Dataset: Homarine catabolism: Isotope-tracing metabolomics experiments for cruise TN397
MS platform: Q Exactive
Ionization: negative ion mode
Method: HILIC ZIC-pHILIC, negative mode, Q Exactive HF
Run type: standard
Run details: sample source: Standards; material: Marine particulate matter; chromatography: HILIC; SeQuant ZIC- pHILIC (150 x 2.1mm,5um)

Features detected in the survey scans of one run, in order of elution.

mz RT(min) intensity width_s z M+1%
132.983 9.38 6.2e4 19 - -
83.013 9.38 5.1e4 9 - -
95.979 9.40 4.4e5 136 - -
119.034 9.40 1.6e5 10 - -
148.062 9.40 6.2e4 20 - -
103.998 9.40 6.2e4 31 - -
242.104 9.40 4.9e4 22 - -
137.046 9.40 4.2e4 13 - -
61.001 9.41 3.0e5 5 - -
232.925 9.41 6.0e4 27 - -
337.906 9.41 5.6e4 8 - -
77.968 9.41 4.8e4 16 - -
107.037 9.43 4.6e4 7 - -
127.039 9.43 4.5e4 9 - -
122.035 9.44 2.2e5 5 - -
122.071 9.44 4.8e4 21 - -
146.055 9.44 4.5e4 13 - -
220.047 9.46 6.4e4 11 - -
471.944 9.46 6.2e4 17 - -
158.072 9.46 5.4e4 19 - -
132.020 9.46 4.6e4 5 - -
202.048 9.49 9.2e4 10 - -
391.155 9.50 5.9e4 10 - -
115.003 9.50 4.7e4 65 - -
76.003 9.52 1.3e5 15 - -
196.063 9.52 5.6e4 27 - -
122.035 9.53 2.8e5 14 - -
287.078 9.53 8.0e4 16 - -
112.039 9.53 6.0e4 55 - -
174.067 9.53 5.3e4 13 - -
195.906 9.53 4.9e4 6 - -
84.027 9.53 4.6e4 7 - -
146.072 9.55 3.6e5 4 - -
175.062 9.55 2.7e5 7 - -
173.083 9.55 1.9e5 6 - -
61.017 9.55 1.4e5 11 - -
179.057 9.55 8.7e4 5 - -
178.062 9.55 7.4e4 5 - -
228.089 9.55 7.2e4 11 - -
185.083 9.55 7.2e4 12 - -
94.040 9.55 6.9e4 14 - -
151.062 9.55 6.7e4 25 - -
96.959 9.55 6.7e4 7 - -
158.047 9.55 6.4e4 39 - -
94.004 9.55 6.3e4 21 - -
204.089 9.55 6.0e4 12 - -
143.035 9.55 5.5e4 6 - -
239.106 9.55 4.8e4 25 - -
191.057 9.55 4.8e4 6 - -
123.067 9.55 4.8e4 5 - -
214.081 9.56 9.9e4 24 - -
117.055 9.56 8.5e4 15 - -
151.051 9.56 4.7e4 11 - -
98.966 9.58 1.6e5 14 - -
286.912 9.58 4.4e4 7 - -
96.969 9.59 4.0e5 12 - -
134.894 9.59 3.2e5 10 - -
210.932 9.59 1.5e5 9 - -
136.891 9.59 1.2e5 9 - -
129.030 9.59 4.5e4 17 - -
230.103 9.61 5.0e5 13 1 12
208.934 9.61 3.2e5 12 - -
142.087 9.61 2.4e5 12 - -
61.027 9.61 1.1e5 22 - -
246.057 9.61 6.2e4 7 - -
186.113 9.62 3.0e5 13 - -
257.939 9.62 7.9e4 23 - -
99.044 9.62 5.4e4 22 - -
104.042 9.62 5.3e4 48 - -
114.547 9.64 1.9e5 12 - -
100.003 9.65 6.7e4 84 - -
93.000 9.65 4.7e4 5 - -
146.054 9.65 4.3e4 4 - -
242.104 9.65 4.2e4 14 - -
76.987 9.67 2.5e5 6 - -
69.008 9.67 1.7e5 5 - -
73.016 9.67 9.0e4 27 - -
123.067 9.67 4.9e4 6 - -
188.094 9.67 4.5e4 5 - -
61.027 9.68 9.8e4 6 - -
120.019 9.68 6.9e4 10 - -
123.959 9.68 4.1e4 33 - -
180.077 9.68 4.0e4 7 - -
209.091 9.70 7.9e4 9 - -
361.075 9.70 7.7e4 10 - -
107.037 9.70 5.0e4 10 - -
146.024 9.70 4.3e4 19 - -
78.966 9.70 4.2e4 13 - -
140.071 9.70 4.0e4 5 - -
227.089 9.71 7.4e4 11 - -
256.237 9.71 7.4e4 89 - -
61.036 9.73 9.4e4 11 - -
284.268 9.74 6.1e4 23 - -
61.010 9.74 4.7e4 5 - -
151.039 9.74 4.2e4 13 - -
210.078 9.76 7.0e4 37 - -
107.049 9.76 4.3e4 14 - -
77.969 9.77 4.1e4 11 - -
114.935 9.79 4.0e4 18 - -
337.907 9.80 6.0e4 66 - -
172.007 9.80 4.9e4 20 - -
213.087 9.80 4.0e4 6 - -
61.027 9.82 1.1e5 24 - -
132.019 9.82 5.0e4 8 - -
66.009 9.83 3.9e5 7 - -
122.035 9.83 3.5e5 5 - -
99.019 9.83 2.2e5 22 - -
152.046 9.83 1.0e5 14 - -
164.046 9.83 8.2e4 7 - -
146.055 9.83 6.5e4 10 - -
176.083 9.83 4.7e4 14 - -
188.094 9.83 4.1e4 9 - -
150.030 9.85 7.2e4 39 - -
249.098 9.85 6.4e4 7 - -
235.121 9.85 5.2e4 38 - -
199.074 9.85 4.7e4 6 - -
338.005 9.87 1.1e5 10 - -
260.114 9.88 1.1e5 24 - -
157.012 9.88 5.2e4 22 - -
76.987 9.90 3.2e5 7 - -
216.124 9.90 2.3e5 13 - -
287.078 9.91 9.7e4 11 - -
215.093 9.93 6.9e4 20 - -
83.013 9.94 7.0e4 35 - -
135.970 9.97 6.4e4 38 - -
117.045 9.97 4.6e4 12 - -
92.024 9.99 4.3e5 7 - -
115.050 10.03 4.6e4 20 - -
84.027 10.05 8.5e4 12 - -
109.541 10.06 8.8e4 12 - -
282.084 10.06 5.5e4 8 - -
61.001 10.08 4.3e5 6 - -
143.071 10.08 5.6e4 99 - -
118.040 10.09 5.0e5 5 - -
171.067 10.09 4.8e5 5 - -
157.051 10.09 4.5e5 5 - -
133.051 10.09 4.4e5 6 - -
122.035 10.09 4.1e5 10 - -
150.067 10.09 3.5e5 12 - -
90.009 10.09 3.5e5 5 - -
175.062 10.09 3.1e5 6 - -
162.067 10.09 2.4e5 6 - -
144.056 10.09 2.3e5 5 - -
173.083 10.09 2.0e5 5 - -
172.062 10.09 1.9e5 8 - -
116.024 10.09 1.8e5 5 - -
89.013 10.09 1.8e5 5 - -
160.051 10.09 1.5e5 5 - -
187.062 10.09 1.5e5 5 - -
119.060 10.09 1.5e5 5 - -
200.094 10.09 1.4e5 6 - -
135.056 10.09 1.4e5 8 - -
190.073 10.09 1.3e5 7 - -
203.093 10.09 1.3e5 6 - -
133.040 10.09 1.3e5 5 - -
119.024 10.09 1.2e5 10 - -
216.089 10.09 1.2e5 6 - -
184.062 10.09 1.1e5 5 - -
161.083 10.09 1.0e5 5 - -
174.078 10.09 1.0e5 6 - -
165.078 10.09 1.0e5 7 - -
210.078 10.09 9.5e4 5 - -
191.093 10.09 9.5e4 14 - -
201.078 10.09 9.3e4 7 - -
188.057 10.09 8.9e4 7 - -
142.040 10.09 8.9e4 8 - -
147.056 10.09 8.2e4 6 - -
225.089 10.09 7.9e4 7 - -
140.046 10.09 7.6e4 51 - -
61.005 10.09 7.3e4 15 - -
178.062 10.09 6.9e4 17 - -
200.058 10.09 6.8e4 6 - -
243.100 10.09 6.5e4 6 - -
204.089 10.09 6.2e4 22 - -
169.051 10.09 5.8e4 11 - -
95.060 10.09 5.6e4 14 - -
257.939 10.09 5.6e4 10 - -
259.068 10.09 5.5e4 5 - -
193.073 10.09 5.4e4 27 - -
143.036 10.09 4.7e4 7 - -
136.051 10.11 4.7e5 10 - -
110.035 10.11 2.9e5 10 - -
76.987 10.11 2.9e5 9 - -
138.066 10.11 2.5e5 5 - -
114.019 10.11 1.7e5 8 - -
149.046 10.11 1.7e5 14 - -
104.024 10.11 1.1e5 8 - -
122.071 10.11 5.5e4 10 - -
191.057 10.11 5.0e4 19 - -
113.060 10.12 8.9e4 13 - -
384.119 10.15 2.0e5 15 - -
114.935 10.17 4.4e4 20 - -
154.947 10.18 3.0e5 51 - -
423.096 10.18 4.4e4 5 - -
122.035 10.20 1.7e5 4 - -
385.110 10.20 6.3e4 11 - -
155.946 10.20 4.9e4 17 - -
199.170 10.20 4.7e4 29 - -
91.039 10.23 5.1e4 6 - -
77.969 10.23 4.2e4 13 - -
